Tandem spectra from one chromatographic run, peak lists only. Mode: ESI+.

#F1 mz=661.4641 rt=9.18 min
  179.069: 4
  197.079: 4
  207.063: 8
  225.075: 44
  226.080: 4
  243.089: 3
  377.195: 6
  437.216: 4
  489.320: 14
  490.326: 4
  546.366: 3
  549.338: 19
  550.338: 5
  601.445: 16
  602.447: 6
  658.499: 11
  659.506: 6
  661.463: 100

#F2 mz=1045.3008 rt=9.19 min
  225.046: 4
  226.930: 5
  227.044: 4
  285.011: 4
  299.060: 11
  300.062: 5
  355.069: 9
  356.073: 9
  357.061: 7
  359.015: 7
  360.020: 4
  371.102: 12
  372.116: 4
  373.075: 7
  429.088: 8
  431.081: 4
  810.613: 8
  1045.290: 100

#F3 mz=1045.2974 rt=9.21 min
  226.949: 4
  239.098: 3
  299.058: 6
  300.061: 4
  355.070: 12
  356.079: 5
  357.063: 5
  359.031: 5
  371.095: 3
  372.088: 3
  372.111: 4
  373.077: 3
  430.074: 3
  505.106: 3
  776.521: 3
  810.589: 4
  1043.695: 3
  1045.300: 100

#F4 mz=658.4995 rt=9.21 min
  179.071: 9
  189.052: 8
  207.065: 19
  225.076: 86
  226.080: 7
  243.090: 7
  377.192: 5
  434.244: 15
  437.213: 7
  489.318: 21
  546.378: 21
  547.381: 9
  549.341: 31
  550.338: 10
  601.438: 19
  602.451: 7
  656.488: 15
  658.501: 100

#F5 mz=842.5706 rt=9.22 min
  146.984: 9
  184.075: 71
  226.952: 12
  300.156: 9
  318.172: 15
  328.151: 6
  346.163: 18
  347.161: 7
  362.927: 5
  364.167: 9
  365.173: 5
  388.849: 5
  730.451: 7
  782.557: 12
  783.559: 13
  839.196: 14
  840.195: 12
  842.577: 100

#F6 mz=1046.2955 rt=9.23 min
  167.052: 2
  226.952: 3
  239.101: 2
  297.099: 2
  299.058: 2
  355.075: 6
  356.067: 5
  357.072: 2
  359.029: 2
  360.029: 2
  361.026: 2
  371.085: 2
  373.092: 4
  429.090: 3
  430.092: 5
  447.115: 2
  810.601: 2
  1046.295: 100

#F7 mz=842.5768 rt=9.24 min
  164.992: 11
  184.046: 7
  184.075: 52
  226.956: 20
  230.943: 7
  300.160: 9
  318.158: 9
  318.178: 9
  346.163: 34
  364.181: 11
  657.522: 6
  670.447: 8
  782.549: 21
  783.568: 13
  784.563: 10
  839.203: 21
  840.214: 23
  842.569: 100

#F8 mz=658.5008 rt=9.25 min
  197.083: 17
  207.058: 9
  225.077: 100
  226.080: 10
  243.084: 17
  377.200: 14
  437.205: 11
  489.326: 19
  490.310: 8
  546.373: 21
  547.385: 17
  549.340: 34
  550.346: 8
  601.373: 13
  601.441: 32
  602.450: 13
  656.477: 23
  658.498: 63

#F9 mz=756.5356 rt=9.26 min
  184.073: 21
  226.953: 7
  230.157: 4
  256.139: 5
  274.147: 6
  292.151: 5
  302.135: 4
  320.150: 28
  321.152: 4
  472.267: 4
  501.322: 4
  584.389: 11
  586.383: 4
  644.419: 7
  645.407: 4
  696.523: 14
  697.511: 7
  756.541: 100

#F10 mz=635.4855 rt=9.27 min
  142.946: 1
  158.967: 8
  226.923: 3
  226.952: 19
  227.946: 1
  295.105: 1
  295.175: 1
  353.184: 3
  353.225: 17
  354.235: 4
  362.929: 1
  575.438: 1
  593.438: 4
  594.428: 1
  632.558: 1
  633.133: 1
  633.500: 1
  635.486: 100

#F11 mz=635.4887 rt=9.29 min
  158.964: 17
  195.099: 3
  200.960: 5
  216.919: 4
  226.950: 32
  234.998: 2
  252.264: 2
  294.936: 3
  301.132: 3
  353.225: 22
  362.874: 2
  633.429: 2
  635.487: 100

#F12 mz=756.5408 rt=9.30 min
  146.967: 5
  158.965: 7
  184.073: 49
  216.924: 10
  226.952: 13
  256.142: 11
  274.143: 12
  275.150: 6
  320.104: 8
  320.148: 25
  321.148: 7
  472.261: 6
  584.394: 13
  644.423: 14
  696.508: 13
  697.521: 8
  754.548: 5
  756.542: 100

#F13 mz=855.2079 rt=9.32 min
  146.985: 1
  184.074: 1
  200.952: 1
  225.064: 1
  226.954: 3
  299.061: 3
  300.063: 1
  355.076: 2
  356.069: 1
  357.073: 2
  359.012: 1
  361.022: 1
  371.097: 1
  378.916: 1
  669.460: 1
  669.504: 1
  793.481: 1
  855.207: 100

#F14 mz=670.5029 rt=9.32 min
  135.002: 6
  158.966: 2
  200.948: 6
  226.953: 6
  334.082: 2
  334.125: 3
  428.232: 5
  446.169: 2
  446.248: 21
  447.257: 4
  558.254: 3
  558.296: 6
  558.376: 48
  559.377: 15
  560.347: 3
  560.388: 5
  667.408: 3
  670.501: 100

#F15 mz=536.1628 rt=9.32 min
  149.045: 10
  167.054: 39
  168.057: 6
  223.049: 6
  227.028: 6
  239.093: 11
  264.267: 9
  281.051: 12
  282.062: 6
  283.022: 7
  299.009: 6
  299.061: 100
  300.065: 43
  301.055: 19
  344.979: 12
  346.976: 6
  359.026: 10
  415.028: 10

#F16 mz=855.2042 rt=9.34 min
  135.004: 6
  146.983: 8
  158.970: 6
  184.076: 6
  200.948: 8
  216.926: 5
  223.058: 6
  226.943: 17
  244.978: 8
  310.918: 6
  355.086: 5
  359.022: 6
  362.928: 10
  430.885: 5
  669.491: 14
  670.485: 8
  853.558: 7
  855.212: 100

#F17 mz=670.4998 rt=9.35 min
  158.958: 6
  200.952: 10
  201.960: 3
  226.943: 7
  270.974: 2
  328.890: 2
  334.122: 6
  341.077: 2
  428.242: 4
  446.248: 17
  447.254: 6
  558.286: 4
  558.375: 39
  559.331: 3
  559.385: 13
  560.370: 2
  667.497: 4
  670.505: 100

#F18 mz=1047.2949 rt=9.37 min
  226.950: 10
  301.055: 6
  336.920: 6
  355.034: 4
  355.069: 8
  357.059: 7
  358.064: 4
  362.902: 4
  371.098: 4
  374.092: 5
  431.078: 4
  432.104: 3
  560.503: 9
  1044.706: 7
  1045.067: 4
  1045.295: 100
  1045.688: 7
  1047.291: 81

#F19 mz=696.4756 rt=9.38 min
  226.951: 6
  560.499: 100
  561.502: 36
  562.505: 9
  693.525: 23
  694.523: 9

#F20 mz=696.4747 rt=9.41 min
  200.955: 4
  216.925: 3
  226.951: 11
  411.267: 6
  560.335: 3
  560.413: 10
  560.497: 87
  561.509: 24
  693.523: 100
  694.361: 3
  694.412: 3
  694.533: 66

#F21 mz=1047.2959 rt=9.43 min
  216.925: 4
  226.952: 23
  227.960: 4
  260.945: 4
  336.905: 4
  361.005: 5
  362.921: 4
  404.915: 4
  420.891: 5
  430.911: 6
  431.091: 4
  560.492: 8
  561.502: 5
  810.608: 5
  811.590: 4
  1045.077: 6
  1045.291: 100
  1047.290: 79

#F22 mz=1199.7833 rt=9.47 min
  132.101: 1
  362.940: 1
  448.887: 1
  524.767: 1
  560.504: 2
  564.224: 1
  655.251: 1
  791.662: 1
  803.548: 1
  810.588: 2
  1197.808: 2
  1199.786: 100

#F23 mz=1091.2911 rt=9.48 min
  226.950: 13
  227.031: 8
  237.079: 33
  238.080: 8
  239.095: 9
  240.087: 8
  299.063: 14
  300.068: 15
  355.068: 28
  356.060: 10
  359.029: 14
  360.016: 10
  371.101: 26
  372.082: 8
  373.088: 13
  430.104: 9
  503.115: 10
  1091.281: 100

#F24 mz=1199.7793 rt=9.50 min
  158.958: 2
  200.948: 2
  226.943: 8
  270.963: 2
  294.941: 3
  352.867: 2
  362.912: 2
  362.944: 2
  560.500: 3
  584.883: 2
  694.816: 2
  770.881: 2
  796.560: 2
  802.548: 2
  810.590: 3
  812.624: 2
  1197.734: 2
  1199.779: 100

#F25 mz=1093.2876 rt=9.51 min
  216.923: 6
  226.953: 27
  237.062: 7
  237.082: 9
  239.076: 8
  294.920: 6
  355.072: 6
  357.062: 5
  360.024: 5
  373.100: 7
  429.097: 5
  430.092: 6
  560.493: 6
  802.495: 5
  810.581: 7
  810.616: 8
  1091.003: 7
  1091.274: 100

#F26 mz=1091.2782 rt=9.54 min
  223.066: 6
  226.952: 18
  237.074: 13
  294.946: 7
  299.061: 12
  355.074: 18
  356.074: 10
  357.067: 6
  359.023: 8
  360.025: 6
  362.910: 6
  371.094: 8
  372.103: 8
  375.079: 5
  420.878: 7
  430.085: 6
  431.078: 6
  1091.277: 100

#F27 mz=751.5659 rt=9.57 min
  146.978: 2
  158.965: 2
  174.960: 2
  184.072: 9
  200.945: 2
  216.903: 3
  216.926: 5
  218.922: 3
  226.953: 6
  307.297: 2
  361.284: 3
  410.839: 2
  469.317: 5
  470.320: 2
  709.388: 2
  710.398: 2
  711.387: 2
  751.565: 100

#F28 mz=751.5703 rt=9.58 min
  97.105: 3
  158.963: 2
  184.074: 5
  195.100: 2
  200.944: 2
  216.926: 5
  218.919: 2
  226.948: 13
  227.960: 2
  294.949: 3
  307.307: 2
  314.984: 1
  392.294: 2
  413.213: 1
  413.259: 3
  469.303: 5
  709.394: 4
  751.570: 100

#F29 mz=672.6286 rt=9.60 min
  135.001: 2
  200.925: 3
  200.952: 17
  216.916: 4
  218.924: 2
  226.959: 6
  243.935: 3
  336.925: 3
  606.555: 2
  672.629: 100

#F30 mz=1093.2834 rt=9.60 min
  135.005: 6
  158.968: 7
  216.926: 10
  226.952: 26
  237.075: 7
  270.990: 7
  355.067: 8
  373.111: 5
  429.094: 5
  430.909: 6
  478.841: 5
  672.639: 6
  692.862: 5
  750.764: 5
  752.527: 7
  811.557: 7
  1091.285: 100
  1093.282: 88

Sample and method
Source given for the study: animalia
Acquired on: maXis
Preparation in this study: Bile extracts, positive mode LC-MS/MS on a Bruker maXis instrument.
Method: positive mode LC-MS/MS, maXis
Material: bile
Data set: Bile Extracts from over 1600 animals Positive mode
